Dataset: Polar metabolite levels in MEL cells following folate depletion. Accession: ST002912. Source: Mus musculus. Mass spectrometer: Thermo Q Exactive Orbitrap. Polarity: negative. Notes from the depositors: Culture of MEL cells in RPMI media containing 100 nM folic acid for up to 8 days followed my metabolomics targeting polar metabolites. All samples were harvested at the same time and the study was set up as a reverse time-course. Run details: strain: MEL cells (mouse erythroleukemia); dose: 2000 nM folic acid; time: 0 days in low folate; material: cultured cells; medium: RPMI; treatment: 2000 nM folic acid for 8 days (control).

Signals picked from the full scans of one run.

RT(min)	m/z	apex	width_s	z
9.23	720.066	1.9e5	11	-
9.23	578.031	1.4e5	9	-
9.23	406.045	1.2e5	11	-
9.23	390.038	1.2e5	16	-
9.23	115.040	1.1e5	18	-
9.23	220.029	1.1e5	9	-
9.23	389.054	7.7e4	11	-
9.23	149.034	7.4e4	16	-
9.23	297.154	7.2e4	14	-
9.23	205.053	6.5e4	14	-
9.23	101.061	5.9e4	16	-
9.23	118.023	5.1e4	9	-
9.23	504.068	4.8e4	7	-
9.27	110.025	4.6e5	23	-
9.27	73.570	3.0e5	9	-
9.27	121.041	2.2e5	9	-
9.27	73.569	2.2e5	9	-
9.27	144.976	1.3e5	16	-
9.27	194.991	9.0e4	11	-
9.27	152.981	7.8e4	14	-
9.27	156.031	7.6e4	9	-
9.27	88.988	6.7e4	14	-
9.31	95.980	3.7e5	20	-
9.31	173.046	3.0e5	9	-
9.31	96.978	2.7e5	23	-
9.31	558.066	2.7e5	7	-
9.31	319.080	1.6e5	9	-
9.40	519.097	1.2e5	14	-
9.48	515.234	4.5e4	25	1
9.55	505.081	7.3e4	18	1
9.67	505.095	1.1e5	16	-
9.67	501.218	5.0e4	25	-
9.67	506.055	3.3e4	11	1
9.71	507.097	3.7e4	14	-
9.84	344.049	4.7e5	14	-
9.88	242.080	4.9e5	9	-
9.88	174.041	4.0e5	9	-
9.88	220.033	4.0e5	11	-
9.88	527.128	2.4e5	9	-
9.89	507.079	3.6e4	14	1
9.89	514.113	2.9e4	11	-
9.91	186.026	5.1e5	11	-
9.91	200.026	2.0e5	25	-
9.95	202.004	3.5e5	14	-
9.95	167.035	3.0e5	14	-
9.95	331.048	2.3e5	16	-
9.95	283.265	2.2e5	55	-
9.99	95.980	4.2e5	157	-
9.99	323.063	4.0e5	16	-
9.99	558.067	3.3e5	11	-
9.99	130.088	2.6e5	136	-
9.99	121.030	2.3e5	246	-
9.99	72.993	2.2e5	23	-
9.99	129.056	2.0e5	9	-
9.99	510.159	1.5e5	7	-
9.99	86.001	1.2e5	16	-
9.99	168.013	1.1e5	30	-
10.03	267.073	4.7e5	16	-
10.03	334.127	2.8e5	9	-
10.03	315.097	2.8e5	11	-
10.03	175.040	2.5e5	25	-
10.03	130.051	2.4e5	41	-
10.03	125.900	2.1e5	11	-
10.03	116.983	1.7e5	57	-
10.03	130.015	1.6e5	41	-
10.03	230.983	1.6e5	14	-
10.05	517.142	2.9e4	16	-
10.06	290.035	5.1e5	16	-
10.06	272.055	3.9e5	11	-
10.06	308.063	3.4e5	11	-
10.06	215.005	3.1e5	32	-
10.06	350.051	2.5e5	30	-
10.06	166.055	2.2e5	18	-
10.06	114.020	2.0e5	14	-
10.06	189.005	1.9e5	21	-
10.06	394.064	1.5e5	27	-
10.06	228.997	1.4e5	18	-
10.06	90.028	9.3e4	23	-
10.06	238.021	7.6e4	23	-
10.06	515.233	7.5e4	7	-
10.10	161.046	4.9e5	23	-
10.10	171.007	4.8e5	14	-
10.10	229.013	4.7e5	14	-
10.10	330.045	4.7e5	9	-
10.10	88.041	4.5e5	18	-
10.10	209.013	2.8e5	16	-
10.10	437.022	2.4e5	18	-
10.10	102.020	1.7e5	23	-
10.10	387.069	1.5e5	48	-
10.14	447.993	3.7e5	16	1
10.14	300.050	3.6e5	23	-
10.14	349.043	2.8e5	34	-
10.14	448.006	1.2e5	11	-
10.14	259.008	8.5e4	9	-
10.14	101.061	7.8e4	25	-
10.18	487.101	3.5e5	14	-
10.18	175.089	3.4e5	9	-
10.18	177.041	2.8e5	27	-
10.18	144.976	1.9e5	361	-
10.18	175.051	1.9e5	11	-
10.18	125.047	1.2e5	9	-
10.18	290.969	1.2e5	9	-
10.18	171.140	1.1e5	148	-
10.18	247.049	9.2e4	14	-
10.18	143.035	8.8e4	23	-
10.18	156.944	7.6e4	9	-
10.18	91.022	6.9e4	53	-
10.20	513.089	3.0e5	11	1
10.22	127.999	2.7e5	53	-
10.22	394.053	1.7e5	32	-
10.22	226.997	1.6e5	32	-
10.22	125.900	1.5e5	9	-
10.22	259.023	1.5e5	11	-
10.22	173.958	1.5e5	7	-
10.22	356.977	8.0e4	25	-
10.25	90.972	4.5e5	39	-
10.25	174.950	2.5e5	16	-
10.25	157.124	2.4e5	299	-
10.25	135.945	2.4e5	69	-
10.25	116.960	2.2e5	240	-
10.25	323.030	2.2e5	18	-
10.25	256.023	1.3e5	14	-
10.25	154.948	7.3e4	9	-
10.25	253.033	5.9e4	9	-
10.29	628.061	4.8e5	14	1
10.29	392.053	3.3e5	30	-
10.29	234.026	3.3e5	16	-
10.29	294.051	2.5e5	14	-
10.29	243.099	2.0e5	16	-
10.29	239.024	1.6e5	18	-
10.29	471.027	1.5e5	37	-
10.29	203.068	1.3e5	14	-
10.29	410.059	1.2e5	14	-
10.29	804.094	1.0e5	16	-
10.29	111.020	9.9e4	41	-
10.29	152.036	9.6e4	51	-
10.29	105.936	9.5e4	39	-
10.29	113.036	6.5e4	11	-
10.29	368.031	6.4e4	9	-
10.29	194.992	6.1e4	11	-
10.29	127.040	5.7e4	35	-
10.29	501.218	4.6e4	21	-
10.29	502.221	4.0e4	7	-
10.33	331.049	2.1e5	11	-
10.33	306.068	1.9e5	9	-
10.33	227.202	1.8e5	153	-
10.33	73.030	1.7e5	39	-
10.33	237.125	1.7e5	127	-
10.33	164.057	1.5e5	25	-
10.33	120.030	1.4e5	14	-
10.33	121.041	1.4e5	51	-
10.33	423.002	1.4e5	9	-
10.33	322.046	1.3e5	16	-
10.33	241.218	1.1e5	57	-
10.33	113.000	8.8e4	23	-
10.33	115.040	7.9e4	51	-
10.33	789.147	7.6e4	9	-
10.37	96.978	2.9e5	41	-
10.37	166.055	2.6e5	317	-
10.37	425.040	2.3e5	11	-
10.37	410.565	2.3e5	14	2
10.37	246.969	1.9e5	11	-
10.37	377.014	1.8e5	9	-
10.37	174.962	1.5e5	9	-
10.37	254.698	1.3e5	16	-
10.37	190.973	1.2e5	11	-
10.37	132.868	1.1e5	32	-
10.37	409.009	1.1e5	34	-
10.37	158.083	8.0e4	48	-
10.37	367.007	7.0e4	9	-
10.37	199.171	6.8e4	11	-
10.37	125.036	5.9e4	44	-
10.37	278.035	5.8e4	11	-
10.41	382.552	2.0e5	16	-
10.41	103.999	1.6e5	57	-
10.41	305.053	1.4e5	50	-
10.41	367.029	1.2e5	25	-
10.41	866.131	1.0e5	16	-
10.41	432.560	9.6e4	14	-
10.41	159.067	6.7e4	28	-
10.41	377.044	5.8e4	11	-
10.41	152.989	4.2e4	9	-
10.41	408.035	4.1e4	11	-
10.45	114.056	2.1e5	122	-
10.45	219.176	1.8e5	271	-
10.45	253.218	1.0e5	39	-
10.45	171.042	8.6e4	21	-
10.45	172.026	7.0e4	18	-
10.45	157.051	5.4e4	16	-
10.45	129.092	5.2e4	9	-
10.45	114.952	4.2e4	9	-
10.45	212.003	4.2e4	28	-
10.45	411.050	3.3e4	11	-
10.45	147.078	3.0e4	14	-
10.48	125.901	1.6e5	16	-
10.48	175.035	1.4e5	14	-
10.48	489.995	1.3e5	16	-
10.48	169.099	6.7e4	18	-
10.48	208.986	6.5e4	21	-
10.48	269.249	6.3e4	27	-
10.48	145.062	6.1e4	9	-
10.48	443.143	3.9e4	14	-
10.52	205.036	3.1e5	14	-
10.52	135.971	2.1e5	64	-
10.52	511.965	1.7e5	13	1
10.52	147.036	1.2e5	16	-
10.52	255.479	1.1e5	12	-
10.52	94.993	1.1e5	23	-
10.52	217.017	9.3e4	25	-
10.52	370.061	8.5e4	21	-
10.52	297.154	8.0e4	14	-
10.52	175.102	7.5e4	18	-
10.52	389.035	6.8e4	16	-
10.52	100.012	6.1e4	28	-
10.52	363.099	6.0e4	16	-
10.52	231.028	5.3e4	9	-
10.52	327.035	5.2e4	16	-
10.52	187.098	4.4e4	9	-
10.52	185.082	4.3e4	16	-
10.52	252.995	3.9e4	16	-
10.52	135.046	3.8e4	12	-
10.52	502.981	2.7e4	7	-
10.56	152.981	4.8e5	21	-
10.56	239.017	3.4e5	14	-
10.56	408.048	2.8e5	30	-
10.56	229.084	2.6e5	14	-
10.56	96.978	2.6e5	16	-
10.56	130.999	2.0e5	21	-
10.56	402.062	2.0e5	21	1
10.56	256.237	1.3e5	160	-
10.56	295.071	1.0e5	14	-
10.56	367.077	1.0e5	21	-
10.56	160.950	7.7e4	37	-
10.56	168.955	7.7e4	14	-
10.56	420.073	6.8e4	14	-
10.56	425.004	6.6e4	16	-
10.56	343.030	6.1e4	14	-
10.56	166.997	5.5e4	12	-
10.56	281.029	5.3e4	9	-
10.56	151.052	5.0e4	14	-
10.56	118.051	5.0e4	16	-
10.56	174.955	4.0e4	14	-
10.56	137.025	3.3e4	16	-
10.56	151.002	2.7e4	9	-
10.60	390.038	4.3e5	39	-
10.60	247.031	3.1e5	14	-
10.60	321.048	3.1e5	16	-
10.60	294.994	2.9e5	28	-
10.60	119.035	2.8e5	21	-
10.60	83.014	2.6e5	60	-
10.60	407.099	2.2e5	21	-
10.60	181.018	1.9e5	14	-
10.60	390.983	1.9e5	18	-
10.60	142.999	1.8e5	28	-
10.60	423.041	1.4e5	14	-
10.60	131.024	1.3e5	28	-
10.60	140.012	1.1e5	16	-
10.60	231.000	9.8e4	18	-
10.60	487.022	9.5e4	14	-
10.60	405.031	9.1e4	14	-
10.60	421.040	8.8e4	16	-
10.60	129.025	8.8e4	18	-
10.60	293.998	8.6e4	12	-
10.60	172.971	7.5e4	30	-
10.60	293.013	7.4e4	12	-
10.60	243.024	7.1e4	9	-
10.60	212.990	5.5e4	9	-
10.60	154.015	4.4e4	16	-
10.60	147.089	4.0e4	18	-
10.60	146.983	3.6e4	9	-
10.60	513.961	3.5e4	14	-
10.60	361.040	3.4e4	9	-
10.64	161.010	3.7e5	69	-
10.64	419.069	3.1e5	25	-
10.64	337.042	2.3e5	21	-
10.64	175.018	1.8e5	16	-
10.64	213.002	1.8e5	21	-
10.64	191.011	1.6e5	12	-
10.64	380.049	1.5e5	18	-
10.64	372.972	1.5e5	21	-
10.64	200.021	1.3e5	32	-
10.64	208.047	1.1e5	21	-
10.64	232.925	9.5e4	25	-
10.64	246.978	8.2e4	18	-
10.64	233.078	7.8e4	18	-
10.64	184.048	5.5e4	14	-
10.64	190.950	5.4e4	21	-
10.64	123.057	4.1e4	12	-
10.64	144.031	3.7e4	12	-
10.68	163.025	2.9e5	39	-
10.68	260.089	9.8e4	30	-
10.68	122.968	8.9e4	41	-
10.68	125.900	7.7e4	12	-
10.68	440.073	7.5e4	16	-
10.68	166.015	5.4e4	18	-
10.68	228.028	4.6e4	16	-
10.68	138.988	4.2e4	12	-
10.68	254.016	3.8e4	9	-
10.68	398.059	3.3e4	9	-
10.71	312.061	2.5e5	14	-
10.71	201.052	1.1e5	14	-
10.71	80.965	8.9e4	46	-
10.71	96.985	8.5e4	16	-
10.71	129.093	4.4e4	16	-
10.75	427.055	3.4e5	35	1
10.75	384.083	1.8e5	14	-
10.75	451.051	1.7e5	14	-
10.75	410.048	1.5e5	30	-
10.75	426.059	1.0e5	16	-
10.75	469.061	5.3e4	9	-
10.75	310.980	4.8e4	12	-
10.75	173.082	4.7e4	9	-
10.75	239.141	3.9e4	9	-
10.79	288.997	5.1e5	14	-
10.79	425.039	3.8e5	14	-
10.79	174.948	3.4e5	18	-
10.79	307.008	2.2e5	14	-
10.79	406.033	1.4e5	14	-
10.79	219.063	1.2e5	18	-
10.79	143.108	9.6e4	53	-
10.79	246.074	9.4e4	12	-
10.79	424.043	8.8e4	12	-
10.79	151.008	8.4e4	9	-
10.79	280.037	7.8e4	14	-
10.79	519.053	7.4e4	10	-
10.79	113.036	6.2e4	21	-
10.79	330.954	6.1e4	9	-
10.79	177.005	5.8e4	9	-
10.79	482.083	4.5e4	9	-
10.79	166.044	4.4e4	9	-
10.79	193.036	3.8e4	9	-
10.83	167.002	4.3e5	14	-
10.83	361.019	3.9e5	16	-
10.83	480.984	3.3e5	14	-
10.83	250.973	2.7e5	14	2
10.83	216.929	2.5e5	14	-
10.83	502.953	2.3e5	14	1
10.83	118.952	2.1e5	16	-
10.83	136.950	2.0e5	28	-
10.83	314.906	1.7e5	12	-
10.83	273.002	1.4e5	16	-
10.83	254.698	1.4e5	12	-
10.83	442.088	1.1e5	32	-
10.83	435.056	9.6e4	16	-
10.83	98.974	9.1e4	28	-
10.83	336.328	8.6e4	14	-
10.83	225.008	8.4e4	18	-
10.83	629.139	8.1e4	9	-
10.83	476.960	7.7e4	9	-
10.83	366.069	5.3e4	18	-
10.83	205.000	4.4e4	16	-
10.87	403.557	1.8e5	14	2
10.87	254.914	1.5e5	12	-
10.87	386.018	1.1e5	12	-
10.87	852.116	9.8e4	12	-
10.87	221.061	9.5e4	14	-
10.87	180.952	8.6e4	14	-
10.87	198.919	7.1e4	9	-
10.87	355.042	6.1e4	9	-
10.87	266.968	5.7e4	14	-
10.87	114.937	5.7e4	18	-
10.87	292.924	5.4e4	9	-
10.87	501.217	2.9e4	9	-
10.87	503.059	2.6e4	7	-
10.91	332.032	4.4e5	14	-
10.91	350.043	3.5e5	14	-
10.91	132.974	2.5e5	9	-
10.91	133.067	2.3e5	9	-
10.91	303.013	2.3e5	12	-
10.91	159.011	2.1e5	9	-
10.91	230.992	1.9e5	14	-
10.91	423.024	1.7e5	12	-
10.91	125.901	1.7e5	16	-
10.91	325.042	1.2e5	16	-
10.91	345.024	1.1e5	16	-
10.91	377.015	1.1e5	12	-
10.91	136.963	1.1e5	18	-
10.91	137.028	1.1e5	12	-
10.91	197.013	1.0e5	21	-
10.91	379.030	8.4e4	16	-
10.91	366.999	6.3e4	9	-
10.91	136.965	5.5e4	9	-
10.95	387.011	3.9e5	16	-
10.95	348.027	3.5e5	12	-
10.95	96.978	2.7e5	37	-
10.95	386.971	2.6e5	12	-
10.95	154.997	2.5e5	14	-
10.95	252.974	1.8e5	9	-
10.95	72.993	1.6e5	14	-
10.95	199.002	1.1e5	16	-
10.95	190.973	1.1e5	21	-
10.95	188.972	9.9e4	12	-
10.95	238.978	9.3e4	12	-
10.95	124.041	8.0e4	28	-
10.95	119.017	7.5e4	9	-
10.95	175.033	7.3e4	18	-
10.95	549.064	6.7e4	12	-
10.95	96.985	6.5e4	153	-
10.95	430.117	5.6e4	9	-
10.95	91.745	4.2e4	14	-
